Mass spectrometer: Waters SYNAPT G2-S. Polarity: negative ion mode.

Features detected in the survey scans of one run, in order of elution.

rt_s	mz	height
507	817.512	4.5e2
507	632.317	4.0e2
508	307.159	3.2e3
508	112.986	1.9e3
508	501.319	1.7e3
508	305.179	1.6e3
508	377.233	1.6e3
508	206.898	1.0e3
508	750.524	1.0e3
508	570.273	1.0e3
508	880.604	9.3e2
508	589.333	8.5e2
508	233.119	7.7e2
508	810.523	7.6e2
508	461.125	4.0e2
508	520.266	3.8e2
508	841.391	3.4e2
509	263.168	3.0e3
509	567.292	1.8e3
509	174.956	1.7e3
509	194.906	1.3e3
509	312.132	1.3e3
509	505.256	1.0e3
509	329.248	6.1e2
509	342.872	5.8e2
509	714.551	4.2e2
509	803.625	3.5e2
510	307.194	2.1e3
510	309.153	2.0e3
510	334.207	2.0e3
510	295.138	1.9e3
510	399.187	1.2e3
510	347.186	9.7e2
510	736.489	5.7e2
510	268.868	4.5e2
510	608.317	4.3e2
510	872.554	3.9e2
511	631.348	2.3e3
511	529.258	2.2e3
511	221.155	2.0e3
511	898.575	1.4e3
511	594.279	9.2e2
511	994.497	6.1e2
511	317.212	5.8e2
511	656.314	4.9e2
512	178.067	2.2e3
512	389.269	1.7e3
512	832.502	1.2e3
512	274.885	1.0e3
512	661.273	8.0e2
512	716.510	7.4e2
512	717.338	7.4e2
512	785.368	6.5e2
512	319.154	3.9e2
513	335.223	2.7e3
513	405.065	2.2e3
513	717.323	2.1e3
513	851.557	6.2e2
513	820.515	5.4e2
513	773.587	5.2e2
513	316.632	4.1e2
514	281.139	1.6e3
514	663.275	1.5e3
514	788.537	8.0e2
514	660.255	7.8e2
514	322.213	6.8e2
514	261.151	6.5e2
514	633.364	6.3e2
514	664.194	4.0e2
514	816.384	3.6e2
515	759.203	1.9e3
515	529.254	1.2e3
515	900.506	9.3e2
515	291.162	7.8e2
515	799.383	6.5e2
515	506.325	5.2e2
515	510.283	3.9e2
516	339.184	2.8e3
516	339.074	1.8e3
516	557.271	1.3e3
516	118.928	7.2e2
516	881.520	5.1e2
516	848.443	3.8e2
518	901.502	1.5e3
518	311.223	1.3e3
518	815.381	1.0e3
518	612.328	9.4e2
518	751.539	9.0e2
518	876.490	8.7e2
518	552.308	7.4e2
518	518.251	6.9e2
518	859.621	6.4e2
518	626.217	5.8e2
518	933.531	5.7e2
518	793.408	5.5e2
518	310.156	5.2e2
518	100.934	5.1e2
519	183.012	2.2e3
519	333.207	2.0e3
519	437.071	1.6e3
519	1082.740	8.3e2
519	397.078	7.7e2
519	832.659	5.6e2
519	433.129	5.2e2
519	861.519	5.1e2
519	718.322	4.6e2
519	891.467	4.6e2
519	453.279	4.5e2
520	463.292	1.7e3
520	894.544	9.5e2
520	815.501	7.8e2
520	516.272	5.4e2
520	696.344	3.5e2
521	928.525	1.5e3
521	922.576	1.2e3
521	952.525	1.0e3
521	763.509	9.8e2
521	790.497	9.7e2
521	149.061	8.7e2
521	424.245	7.0e2
521	874.561	6.8e2
521	704.241	6.0e2
521	726.356	5.1e2
521	632.316	5.1e2
521	386.174	4.7e2
521	839.419	4.6e2
521	809.551	4.4e2
522	387.286	2.4e3
522	383.210	2.0e3
522	566.287	1.9e3
522	117.929	1.9e3
522	529.311	1.4e3
522	951.539	1.1e3
522	924.505	6.0e2
522	520.265	4.5e2
522	331.264	3.4e2
523	277.145	2.8e3
523	645.303	2.7e3
523	695.318	1.6e3
523	233.155	1.5e3
523	205.160	1.1e3
523	481.256	9.9e2
523	256.846	8.5e2
523	114.934	7.7e2
523	871.537	6.8e2
523	351.217	6.5e2
523	160.936	5.3e2
523	541.257	5.1e2
523	728.522	4.8e2
523	813.364	3.6e2
524	251.130	2.2e3
524	816.512	1.2e3
524	899.480	5.1e2
524	547.284	5.0e2
524	241.072	5.0e2
525	439.246	3.2e3
525	951.522	2.0e3
525	469.256	1.9e3
525	335.223	1.8e3
525	427.236	1.0e3
525	904.534	7.3e2
525	830.493	6.6e2
525	881.428	5.7e2
525	800.660	4.6e2
526	588.329	2.5e3
526	947.507	1.0e3
526	797.371	1.0e3
526	809.509	9.5e2
526	828.478	8.3e2
526	199.592	8.3e2
526	890.460	7.5e2
526	692.618	7.5e2
526	751.585	6.3e2
526	803.625	5.7e2
526	419.257	5.4e2
526	705.554	5.1e2
526	312.634	3.7e2
527	542.287	2.3e3
527	99.926	1.8e3
527	690.561	1.4e3
527	639.286	9.4e2
527	870.545	6.6e2
527	853.398	4.2e2
529	655.197	2.9e3
529	695.189	2.0e3
529	348.221	1.7e3
529	79.958	1.2e3
529	788.542	1.2e3
529	691.247	1.1e3
529	525.303	9.2e2
529	881.607	7.4e2
529	283.242	7.1e2
529	993.483	5.8e2
530	385.172	2.2e3
530	1086.771	2.2e3
530	564.329	1.5e3
530	362.161	1.5e3
530	407.146	1.4e3
530	824.449	1.4e3
530	1058.742	1.1e3
530	981.760	1.1e3
530	277.208	1.0e3
530	822.437	8.8e2
530	549.134	6.8e2
530	451.319	5.7e2
530	530.321	5.6e2
530	844.558	4.7e2
530	784.498	4.6e2
531	377.109	3.4e3
531	592.264	2.4e3
531	979.747	2.0e3
531	389.197	1.6e3
531	481.146	1.4e3
531	685.318	1.3e3
531	413.158	1.0e3
531	891.483	9.5e2
531	1060.752	8.9e2
531	802.464	6.8e2
531	983.457	5.3e2
531	839.386	4.8e2
532	1062.773	3.1e3
532	711.334	1.8e3
532	552.272	1.4e3
532	741.345	1.2e3
532	248.080	1.1e3
532	335.143	1.0e3
532	1088.783	8.9e2
532	351.218	7.6e2
532	823.386	7.2e2
532	789.543	4.2e2
533	288.619	3.0e3
533	624.203	2.7e3
533	686.409	2.0e3
533	454.223	2.0e3
533	735.347	1.3e3
533	1034.741	1.1e3
533	817.515	9.1e2
533	849.447	8.6e2
533	661.272	7.7e2
533	657.324	7.6e2
533	1036.754	7.0e2
534	315.196	2.6e3
534	528.272	1.7e3
534	858.614	1.4e3
534	518.249	8.6e2
534	575.340	7.4e2
534	277.720	6.7e2
534	289.617	6.2e2
535	631.348	2.6e3
535	432.220	2.2e3
535	951.540	1.3e3
535	192.584	1.1e3
535	253.217	7.6e2
535	565.331	6.4e2
535	506.324	6.2e2
536	655.308	3.0e3
536	475.261	1.9e3
536	673.319	1.9e3
536	1087.774	1.3e3
536	585.340	1.2e3
536	819.514	1.1e3
536	343.155	9.9e2
536	823.434	7.1e2
536	800.660	6.3e2
536	419.256	6.3e2
536	277.789	5.9e2
536	1078.848	5.8e2
536	818.537	5.1e2
537	765.524	3.1e3
537	185.075	2.9e3
537	857.672	2.8e3
537	739.508	2.7e3
537	323.168	2.6e3
537	492.345	2.0e3
537	788.536	1.9e3
537	289.184	1.8e3
537	590.248	1.7e3
537	775.543	1.6e3
537	871.459	1.4e3
537	671.212	1.3e3
537	900.501	1.3e3
537	831.655	1.1e3
537	477.280	1.1e3
537	751.542	1.1e3
537	856.505	1.1e3
537	745.554	1.0e3
537	503.295	9.4e2
537	765.573	9.4e2
537	193.081	9.0e2
537	736.489	9.0e2
537	294.182	7.8e2
537	822.563	6.0e2
538	558.290	2.4e3
538	1096.758	1.9e3
538	463.288	1.4e3
538	1013.730	1.3e3
538	1120.756	1.3e3
538	711.205	8.7e2
538	797.585	6.5e2
538	451.318	5.9e2
538	859.622	5.0e2
540	689.556	3.1e3
540	411.092	1.6e3
540	769.553	1.3e3
540	538.313	1.1e3
540	566.248	1.1e3
540	750.520	8.3e2
540	459.230	8.3e2
540	1015.742	7.0e2
540	924.502	6.4e2
541	451.086	2.4e3
541	797.651	1.2e3
541	1068.725	6.8e2
541	751.584	6.7e2
541	890.464	5.5e2
542	779.360	2.1e3
542	853.576	2.0e3
542	687.334	1.8e3
542	682.326	7.5e2
542	667.309	7.3e2
543	393.294	1.6e3
543	847.430	9.5e2
543	850.555	9.3e2
543	530.321	8.7e2
543	864.443	8.2e2
543	894.548	4.9e2
544	313.238	3.1e3
544	903.520	2.9e3
544	795.570	2.5e3
544	533.288	2.2e3
544	481.237	1.8e3
544	647.320	1.6e3
544	822.513	1.1e3
544	613.334	8.2e2
544	846.434	7.7e2
544	733.548	6.8e2
544	929.601	5.5e2
545	926.514	3.6e3
545	951.527	3.1e3
545	524.300	2.9e3
545	833.604	2.4e3
545	681.323	1.9e3
545	878.508	9.4e2
545	970.501	8.0e2
545	798.529	7.2e2
545	602.212	6.9e2
545	1060.757	5.5e2
546	485.278	3.5e3
546	857.604	2.7e3
546	723.334	2.1e3
546	898.487	1.7e3
546	800.447	1.3e3
546	775.383	1.2e3
546	806.582	1.2e3
546	788.520	9.7e2
546	590.344	9.6e2
546	640.195	9.2e2
546	823.419	8.6e2
546	857.434	7.0e2
546	700.339	6.7e2
546	778.467	6.5e2
548	279.191	3.2e3
548	323.190	3.0e3
548	453.266	2.6e3
548	793.375	2.2e3
548	859.406	2.0e3
548	899.434	1.6e3
548	866.461	1.3e3
548	891.472	1.1e3
548	915.432	1.0e3
548	738.353	8.3e2
548	849.443	8.1e2
548	913.418	7.8e2
548	777.384	6.4e2
548	830.501	6.2e2
549	805.376	1.8e3
549	873.421	1.2e3
549	995.497	8.2e2
549	719.465	6.4e2
551	801.400	3.4e3
551	874.485	2.0e3
551	293.086	1.8e3
551	578.219	1.0e3
551	331.191	8.5e2
551	900.515	8.0e2
551	980.752	7.9e2
551	899.519	7.5e2
551	796.514	4.6e2
552	489.213	2.5e3
552	871.406	1.7e3
552	777.546	1.5e3
552	309.207	1.3e3
552	773.582	7.1e2
552	814.557	6.2e2
552	608.320	5.9e2
553	527.295	3.2e3
553	588.328	2.5e3
553	857.391	1.5e3
553	551.259	1.4e3
553	819.391	1.3e3
